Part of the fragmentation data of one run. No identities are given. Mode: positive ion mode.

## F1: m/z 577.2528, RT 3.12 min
mz = [110.070, 120.083, 136.074, 166.085, 173.089, 185.163, 201.120, 203.066, 203.101, 213.160, 215.137, 217.085, 228.135, 229.119, 258.110, 277.115, 294.146, 330.170, 350.170, 406.166, 435.255, 542.885];
abundance = [316, 311, 194, 631, 268, 1000, 189, 176, 247, 518, 204, 233, 193, 220, 189, 691, 273, 194, 199, 180, 185, 222];

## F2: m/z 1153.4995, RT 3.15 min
mz = [168.073, 266.114, 327.128, 368.147, 381.224, 512.208, 571.247, 668.363, 678.640, 731.325, 732.318, 860.374, 874.424, 898.495, 927.201, 941.350, 984.394, 989.434, 1087.991, 1135.492, 1148.568, 1153.504];
abundance = [28, 25, 38, 24, 26, 23, 28, 33, 23, 22, 25, 39, 23, 40, 28, 30, 28, 30, 28, 24, 33, 1000];

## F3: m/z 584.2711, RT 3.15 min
mz = [110.075, 118.087, 129.102, 166.085, 182.081, 185.163, 201.127, 215.136, 217.193, 219.131, 229.117, 229.156, 243.108, 279.133, 433.213, 440.262, 474.880, 514.591, 524.243, 524.576, 578.610, 582.237];
abundance = [607, 532, 1000, 661, 554, 701, 516, 465, 441, 500, 628, 746, 543, 904, 495, 436, 570, 540, 917, 668, 497, 864];

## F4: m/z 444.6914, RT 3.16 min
mz = [87.056, 120.082, 129.102, 133.059, 136.075, 159.088, 185.057, 187.105, 187.142, 188.066, 201.124, 202.082, 214.117, 215.098, 215.140, 229.119, 229.155, 233.145, 239.114, 320.126, 365.145, 383.688];
abundance = [154, 156, 205, 400, 369, 223, 224, 302, 251, 224, 204, 1000, 154, 151, 275, 211, 422, 222, 158, 214, 546, 194];

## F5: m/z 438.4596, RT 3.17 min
mz = [110.071, 119.051, 120.081, 123.043, 129.101, 136.076, 165.054, 182.081, 225.096, 231.123, 239.112, 240.117, 267.110, 321.167, 378.685, 378.847, 381.196, 383.691, 384.191, 395.209, 433.214, 436.535];
abundance = [1000, 87, 507, 124, 133, 755, 499, 344, 131, 314, 176, 93, 218, 278, 103, 86, 93, 99, 273, 152, 315, 102];

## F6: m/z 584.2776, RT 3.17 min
mz = [86.098, 110.071, 173.092, 215.139, 229.157, 267.110, 279.131, 317.191, 348.122, 357.184, 427.202, 442.871, 443.877, 468.184, 474.898, 514.247, 515.262, 524.260, 524.587, 578.255, 578.613, 584.280];
abundance = [127, 159, 93, 190, 173, 112, 93, 154, 126, 116, 96, 113, 95, 93, 201, 134, 136, 109, 150, 115, 89, 1000];

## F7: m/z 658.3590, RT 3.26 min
mz = [155.119, 215.135, 279.133, 299.164, 338.193, 365.145, 386.738, 435.258, 458.229, 478.236, 481.295, 519.302, 544.279, 579.339, 593.826, 608.297, 630.253, 654.815, 655.569, 656.328, 656.675, 658.362];
abundance = [90, 88, 651, 106, 102, 177, 83, 198, 73, 119, 105, 85, 150, 86, 77, 94, 87, 80, 114, 162, 74, 1000];

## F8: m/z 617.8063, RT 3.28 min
mz = [129.104, 173.125, 199.182, 201.127, 229.113, 247.139, 258.143, 263.133, 276.116, 328.231, 341.213, 415.230, 437.716, 447.208, 493.769, 500.275, 504.225, 549.820, 551.651, 571.264, 584.602, 616.271];
abundance = [462, 467, 523, 507, 368, 373, 401, 599, 632, 460, 458, 509, 434, 469, 427, 394, 368, 394, 493, 403, 1000, 406];

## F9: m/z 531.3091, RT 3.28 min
mz = [110.071, 136.072, 169.060, 171.090, 187.109, 201.124, 215.137, 225.098, 256.109, 256.130, 258.103, 263.101, 263.135, 268.130, 273.135, 274.135, 285.102, 378.110, 433.216, 520.248, 528.751, 529.242];
abundance = [565, 229, 225, 235, 238, 376, 295, 297, 309, 235, 239, 261, 238, 212, 584, 279, 214, 224, 222, 314, 1000, 222];

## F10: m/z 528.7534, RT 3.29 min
mz = [110.072, 129.107, 173.131, 197.104, 200.143, 211.143, 217.135, 225.098, 251.115, 263.138, 268.141, 277.116, 285.134, 359.172, 383.685, 397.700, 398.686, 416.707, 453.431, 458.250, 519.744, 528.751];
abundance = [221, 78, 109, 96, 127, 148, 84, 249, 101, 425, 151, 129, 112, 83, 92, 115, 121, 114, 86, 89, 133, 1000];

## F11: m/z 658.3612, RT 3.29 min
mz = [204.085, 215.147, 279.133, 280.134, 338.201, 365.144, 366.153, 386.727, 415.251, 435.250, 462.055, 481.280, 483.207, 502.290, 519.299, 519.809, 520.802, 544.269, 578.272, 651.642, 656.350, 658.360];
abundance = [54, 52, 540, 151, 101, 202, 60, 167, 71, 220, 48, 86, 49, 73, 211, 118, 70, 113, 54, 94, 82, 1000];

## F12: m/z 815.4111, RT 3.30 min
mz = [138.064, 185.087, 408.237, 466.247, 495.220, 583.224, 586.751, 651.409, 701.355, 712.388, 755.610, 763.647, 769.341, 775.609, 796.224, 805.983, 807.380, 811.356, 813.096, 813.297, 813.611, 815.414];
abundance = [66, 70, 76, 82, 71, 97, 66, 73, 88, 70, 80, 80, 77, 78, 71, 71, 72, 78, 94, 152, 74, 1000];

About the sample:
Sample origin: Homo sapiens
Mass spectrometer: maXis
This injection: clinical group: cystic fibrosis; method: Bruker maXis Impact II, C18 reversed-phase LC-MS/MS; extract: ethyl acetate and methanol; material: sputum
Study: Longitudinal CF Sputum Samples
MassIVE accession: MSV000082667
